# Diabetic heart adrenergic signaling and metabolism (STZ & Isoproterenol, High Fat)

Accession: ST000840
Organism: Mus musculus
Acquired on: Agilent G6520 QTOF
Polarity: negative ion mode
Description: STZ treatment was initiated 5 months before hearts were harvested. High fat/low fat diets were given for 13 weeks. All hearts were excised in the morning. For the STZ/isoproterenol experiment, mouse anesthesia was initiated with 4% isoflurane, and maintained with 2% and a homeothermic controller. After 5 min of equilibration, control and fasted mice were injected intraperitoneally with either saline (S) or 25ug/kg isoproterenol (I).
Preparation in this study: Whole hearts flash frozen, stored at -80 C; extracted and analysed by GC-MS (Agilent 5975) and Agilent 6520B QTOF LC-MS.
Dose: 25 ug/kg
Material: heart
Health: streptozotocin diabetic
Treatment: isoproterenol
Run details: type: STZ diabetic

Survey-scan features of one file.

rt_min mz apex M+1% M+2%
9.23 918.921 1.0e3 - -
9.23 1034.520 9.7e2 - -
9.23 1154.953 8.5e2 - -
9.23 315.027 8.0e2 - -
9.23 793.524 8.0e2 - -
9.25 643.990 4.0e3 19 -
9.25 622.936 3.3e3 - -
9.25 754.079 3.2e3 23 -
9.25 790.984 1.8e3 - -
9.25 937.980 1.8e3 - -
9.25 895.569 1.6e3 - -
9.25 533.900 1.5e3 - -
9.25 901.070 1.2e3 - -
9.25 680.893 9.6e2 - -
9.25 682.889 8.0e2 - -
9.27 624.932 1.9e3 - -
9.27 330.952 1.9e3 - -
9.27 629.124 1.4e3 - -
9.27 959.948 1.4e3 - -
9.27 701.944 1.3e3 - -
9.27 476.063 1.2e3 - -
9.27 615.056 1.1e3 - -
9.27 1179.514 9.8e2 69 -
9.27 735.027 8.4e2 - -
9.27 289.041 8.3e2 - -
9.28 328.951 3.8e3 - -
9.28 321.073 3.6e3 - -
9.28 1032.516 3.6e3 56 -
9.28 129.035 2.5e3 - -
9.28 812.036 1.9e3 30 49
9.28 700.457 1.9e3 - -
9.28 179.012 1.1e3 - -
9.28 922.123 1.1e3 - -
9.28 703.942 1.1e3 - -
9.28 540.033 1.0e3 - -
9.28 535.897 8.6e2 - -
9.28 819.542 8.1e2 - -
9.30 207.040 4.6e3 - -
9.30 665.044 4.2e3 22 -
9.30 775.133 2.8e3 - -
9.30 554.954 2.4e3 - -
9.30 792.523 1.3e3 - -
9.30 388.904 1.3e3 - -
9.30 386.906 1.2e3 - -
9.30 743.517 9.8e2 - -
9.30 144.096 9.7e2 - -
9.30 991.924 8.7e2 - -
9.30 148.058 8.0e2 - -
9.32 352.001 4.6e3 13 -
9.32 67.027 1.2e3 - -
9.32 943.177 1.1e3 - -
9.32 797.170 1.0e3 - -
9.32 285.089 1.0e3 - -
9.33 520.048 3.9e3 - -
9.33 489.121 1.6e3 - -
9.33 556.953 1.5e3 - -
9.33 871.989 9.5e2 - -
9.33 791.491 8.9e2 - -
9.33 869.994 8.1e2 - -
9.33 284.257 8.0e2 - -
9.35 482.077 4.0e3 26 -
9.35 978.626 3.8e3 65 -
9.35 329.074 2.6e3 - -
9.35 833.090 2.4e3 - -
9.35 650.123 2.1e3 - -
9.35 667.042 2.0e3 - -
9.35 891.047 1.2e3 - -
9.35 1001.136 1.2e3 - -
9.35 379.030 1.1e3 - -
9.35 657.165 1.1e3 - -
9.35 599.482 9.9e2 - -
9.35 102.057 8.9e2 - -
9.35 776.133 8.6e2 - -
9.37 699.454 4.4e3 56 49
9.37 796.186 3.3e3 - -
9.37 407.961 3.0e3 - -
9.37 228.058 2.1e3 - -
9.37 723.001 1.6e3 - -
9.37 724.999 1.4e3 - -
9.37 269.093 8.5e2 - -
9.37 210.036 8.1e2 - -
9.38 686.098 4.7e3 29 43
9.38 576.007 4.2e3 - -
9.38 204.014 3.1e3 - -
9.38 232.037 1.9e3 - -
9.38 519.065 1.6e3 - -
9.38 750.521 1.4e3 - -
9.38 364.107 1.3e3 - -
9.38 343.121 1.1e3 - -
9.38 835.089 1.1e3 - -
9.38 964.231 1.0e3 - -
9.38 893.045 9.9e2 - -
9.38 476.066 9.0e2 - -
9.38 169.038 8.0e2 - -
9.40 510.174 2.2e3 - -
9.40 132.078 1.8e3 - -
9.40 817.240 1.7e3 - -
9.40 790.489 1.7e3 - -
9.40 400.084 1.6e3 - -
9.40 547.086 1.5e3 - -
9.40 183.008 1.4e3 - -
9.40 738.484 1.3e3 - -
9.40 1022.188 1.2e3 43 -
9.40 914.098 1.1e3 - -
9.40 568.132 9.5e2 - -
9.40 497.115 9.4e2 - -
9.40 82.025 9.3e2 - -
9.40 274.167 8.5e2 - -
9.40 534.027 8.3e2 - -
9.42 707.152 4.4e3 - -
9.42 541.103 4.3e3 - -
9.42 671.175 2.9e3 - -
9.42 854.143 2.6e3 35 41
9.42 395.084 2.5e3 - -
9.42 875.199 2.1e3 - -
9.42 933.154 1.1e3 - -
9.42 110.035 1.1e3 - -
9.42 633.970 1.0e3 - -
9.42 563.088 9.8e2 - -
9.42 102.053 9.8e2 - -
9.42 630.139 9.4e2 - -
9.42 600.056 8.6e2 - -
9.42 715.123 8.2e2 - -
9.42 877.195 8.0e2 - -
9.43 1053.569 3.3e3 64 24
9.43 765.110 2.0e3 - -
9.43 144.060 1.3e3 - -
9.43 309.056 1.2e3 - -
9.43 825.061 9.9e2 - -
9.43 572.464 9.8e2 - -
9.43 839.220 9.5e2 - -
9.43 429.101 9.5e2 - -
9.43 818.207 9.2e2 - -
9.43 387.029 9.1e2 - -
9.43 1080.146 8.7e2 - -
9.43 935.151 8.6e2 - -
9.45 561.085 3.2e3 - -
9.45 744.054 2.7e3 - -
9.45 578.005 2.5e3 - -
9.45 540.093 2.1e3 - -
9.45 709.147 2.1e3 - -
9.45 175.077 1.7e3 - -
9.45 912.102 1.6e3 33 -
9.45 206.008 1.4e3 - -
9.45 770.482 1.0e3 - -
9.45 693.161 9.4e2 - -
9.45 802.012 8.6e2 - -
9.45 592.339 8.5e2 - -
9.45 149.027 8.1e2 - -
9.47 409.958 2.3e3 - -
9.47 729.133 1.5e3 - -
9.47 563.084 1.3e3 - -
9.47 804.011 1.2e3 - -
9.47 635.963 1.1e3 - -
9.47 600.476 9.2e2 - -
9.47 693.152 8.5e2 - -
9.47 897.182 8.5e2 - -
9.47 946.482 8.3e2 - -
9.47 672.150 8.2e2 - -
9.47 731.130 8.1e2 - -
9.48 597.061 4.2e3 - -
9.48 525.110 2.7e3 29 -
9.48 395.068 2.2e3 - -
9.48 150.011 1.8e3 - -
9.48 263.018 1.7e3 - -
9.48 657.016 1.3e3 - -
9.48 271.991 1.1e3 - -
9.48 889.537 8.6e2 - -
9.50 372.059 2.9e3 - -
9.50 599.060 2.9e3 - -
9.50 655.020 1.2e3 - -
9.50 1111.527 9.6e2 - -
9.50 315.028 9.6e2 - -
9.50 787.088 9.0e2 - -
9.50 542.100 8.9e2 - -
9.52 540.033 1.9e3 - -
9.52 746.051 1.7e3 - -
9.52 767.106 1.5e3 - -
9.52 504.056 1.5e3 - -
9.52 467.915 1.1e3 - -
9.52 633.965 1.1e3 - -
9.52 542.027 8.6e2 - -
9.52 970.058 8.2e2 - -
9.52 225.994 8.2e2 - -
9.53 172.053 2.5e3 - -
9.53 260.968 2.0e3 - -
9.53 450.997 1.9e3 - -
9.53 486.972 1.9e3 - -
9.53 619.044 1.1e3 - -
9.53 196.061 1.1e3 - -
9.53 682.569 1.0e3 - -
9.53 126.990 8.0e2 - -
9.55 656.554 2.1e3 - -
9.55 583.066 1.5e3 - -
9.55 358.068 1.3e3 - -
9.55 562.013 9.3e2 - -
9.57 415.020 2.9e3 16 49
9.57 598.478 2.3e3 - -
9.57 488.969 1.4e3 - -
9.57 463.025 1.4e3 - -
9.57 266.980 1.2e3 - -
9.57 621.046 1.1e3 - -
9.57 758.275 1.0e3 59 -
9.57 465.919 9.7e2 - -
9.57 306.986 8.7e2 - -
9.57 271.986 8.4e2 - -
9.57 1112.527 8.2e2 74 -
9.58 264.985 3.7e3 - -
9.58 397.056 2.8e3 - -
9.58 371.986 2.2e3 - -
9.58 455.010 1.8e3 - -
9.58 354.019 1.5e3 - -
9.58 452.994 1.4e3 - -
9.58 469.927 9.8e2 - -
9.58 715.236 9.0e2 - -
9.60 226.990 3.0e3 - -
9.60 472.977 1.3e3 - -
9.60 520.986 1.2e3 - -
9.60 322.943 1.1e3 - -
9.60 271.082 9.2e2 - -
9.60 461.021 8.7e2 - -
9.60 597.993 8.0e2 - -
9.62 282.951 1.6e3 - -
9.62 332.950 1.5e3 - -
9.62 411.975 1.2e3 - -
9.62 284.948 1.0e3 - -
9.62 459.984 8.7e2 - -
9.62 658.553 8.2e2 - -
9.62 474.976 8.2e2 - -
9.63 590.231 4.1e3 33 -
9.63 312.989 3.5e3 - -
9.63 648.187 1.3e3 - -
9.63 429.944 1.1e3 - -
9.63 1024.010 1.1e3 - -
9.63 657.557 1.1e3 - -
9.63 700.466 9.4e2 - -
9.63 303.220 8.5e2 - -
9.63 510.954 8.4e2 - -
9.65 370.945 1.9e3 - -
9.65 204.053 1.5e3 - -
9.65 419.989 1.4e3 - -
9.65 277.206 1.1e3 - -
9.65 864.549 1.0e3 - -
9.65 373.985 9.2e2 - -
9.65 612.213 9.0e2 - -
9.65 592.342 8.9e2 101 -
9.67 330.955 4.3e3 - -
9.67 388.909 2.3e3 - -
9.67 405.141 2.1e3 - -
9.67 204.057 1.7e3 - -
9.67 626.204 1.2e3 - -
9.67 130.078 9.2e2 - -
9.68 436.915 1.6e3 - -
9.68 418.950 1.0e3 - -
9.68 390.908 1.0e3 - -
9.68 446.866 9.1e2 - -
9.68 819.540 8.2e2 - -
9.72 125.002 3.6e3 - -
9.72 378.958 2.0e3 - -
9.72 431.944 9.9e2 - -
9.72 284.256 9.1e2 - -
9.72 828.960 8.7e2 - -
9.72 406.144 8.4e2 - -
9.73 138.049 1.4e3 - -
9.73 289.917 1.1e3 - -
9.73 832.541 8.9e2 - -
9.75 159.095 1.1e3 - -
9.75 347.876 1.1e3 - -
9.75 494.876 8.6e2 - -
9.75 354.847 8.1e2 - -
9.77 967.520 3.6e3 52 -
9.77 116.962 3.4e3 - -
9.77 246.968 2.2e3 - -
9.77 327.220 1.5e3 - -
9.77 428.902 1.3e3 - -
9.77 864.552 1.1e3 - -
9.77 229.961 1.1e3 - -
9.77 174.077 8.4e2 - -
9.77 303.219 8.0e2 - -
9.78 546.263 2.1e3 35 -
9.78 327.910 1.7e3 - -
9.78 335.923 1.5e3 - -
9.78 222.920 1.3e3 - -
9.78 476.908 9.6e2 - -
9.78 98.947 8.7e2 - -
9.78 412.802 8.5e2 - -
9.78 991.934 8.1e2 - -
9.80 352.849 2.3e3 - -
9.80 345.876 1.6e3 - -
9.80 156.948 1.4e3 - -
9.80 621.281 9.8e2 - -
9.80 375.914 9.5e2 - -
9.80 465.110 8.8e2 - -
9.82 907.505 2.3e3 - -
9.82 326.098 1.6e3 - -
9.82 270.933 1.1e3 - -
9.82 969.516 9.7e2 - -
9.82 989.499 8.6e2 - -
9.82 134.965 8.0e2 - -
9.83 287.919 2.5e3 - -
9.83 400.853 1.4e3 - -
9.83 248.962 1.1e3 - -
9.85 228.922 4.7e3 - -
9.85 544.250 2.3e3 - -
9.85 204.961 1.9e3 - -
9.85 162.953 1.9e3 - -
9.85 393.881 1.6e3 - -
9.85 434.914 8.0e2 - -
9.87 286.880 2.8e3 - -
9.87 304.845 2.2e3 - -
9.87 269.953 1.7e3 - -
9.87 164.971 1.5e3 - -
9.87 908.510 1.4e3 - -
9.87 344.837 1.3e3 - -
9.87 142.014 9.0e2 - -
9.87 599.211 8.7e2 - -
9.87 272.075 8.3e2 - -
9.88 294.892 3.4e3 - -
9.88 180.918 3.0e3 - -
9.88 405.142 2.0e3 - -
9.88 334.884 1.5e3 - -
9.88 198.955 1.4e3 - -
9.88 635.188 1.3e3 - -
9.88 969.514 9.7e2 - -
9.88 387.869 8.7e2 - -
9.90 289.922 1.4e3 - -
9.90 329.911 1.1e3 - -
9.90 288.878 1.1e3 - -
9.90 346.834 8.6e2 - -
9.91 238.875 2.3e3 - -
9.91 248.884 2.3e3 - -
9.91 180.999 1.8e3 - -
9.91 410.806 1.4e3 - -
9.91 392.842 1.3e3 - -
9.91 222.924 1.2e3 - -
9.91 327.101 9.9e2 - -
9.91 208.016 9.4e2 - -
9.93 104.030 4.8e3 - -
9.93 176.975 2.7e3 - -
9.93 306.842 1.6e3 - -
9.93 182.916 1.5e3 - -
9.93 166.001 1.2e3 - -
9.93 864.547 1.1e3 - -
9.93 74.021 1.1e3 - -
9.93 458.812 8.6e2 - -
9.93 316.939 8.3e2 - -
9.93 177.034 8.0e2 - -
9.95 965.460 9.0e2 - -
9.95 262.915 8.4e2 - -
9.96 240.872 1.8e3 - -
9.96 231.972 8.9e2 - -
9.98 304.847 2.0e3 - -
9.98 211.069 8.0e2 - -
10.00 233.993 1.1e3 - -
10.00 258.981 1.0e3 - -
10.01 198.883 3.3e3 - -
10.01 153.020 3.0e3 - -
10.01 188.996 2.8e3 - -
10.01 161.986 1.5e3 - -
10.01 362.804 1.0e3 - -
10.01 385.867 8.5e2 - -
10.01 1025.475 8.4e2 - -
10.03 301.048 1.1e3 - -
10.03 248.962 1.0e3 - -
10.03 969.525 9.2e2 - -
10.03 364.798 9.0e2 - -
10.05 520.251 2.0e3 - -
10.05 190.993 9.9e2 - -
10.05 193.011 8.6e2 - -
10.05 298.829 8.1e2 - -
10.06 200.880 2.2e3 - -
10.06 260.835 1.3e3 - -
10.08 210.977 9.3e2 - -
10.10 112.046 1.2e3 - -
10.10 137.027 1.1e3 - -
10.10 118.963 9.9e2 - -
10.11 260.833 1.1e3 - -
10.11 764.496 9.8e2 - -
10.13 256.840 3.3e3 - -
10.13 258.837 3.1e3 - -
10.13 355.830 8.9e2 - -
10.13 359.823 8.5e2 - -
10.13 252.821 8.2e2 - -
10.15 113.030 3.0e3 - -
10.15 248.961 1.3e3 - -
10.15 316.794 1.1e3 - -
10.16 247.033 1.1e3 - -
10.16 314.798 1.0e3 - -
10.16 132.042 8.6e2 - -
10.18 114.014 2.1e3 - -
10.18 110.066 1.3e3 - -
10.18 889.533 1.1e3 - -
10.20 212.011 4.6e3 - -
10.20 248.828 1.2e3 - -
10.20 802.537 8.1e2 - -
10.21 658.555 8.4e2 - -
10.23 355.828 9.6e2 - -
10.25 250.825 1.8e3 - -
10.26 182.001 2.8e3 - -
10.26 214.031 2.4e3 - -
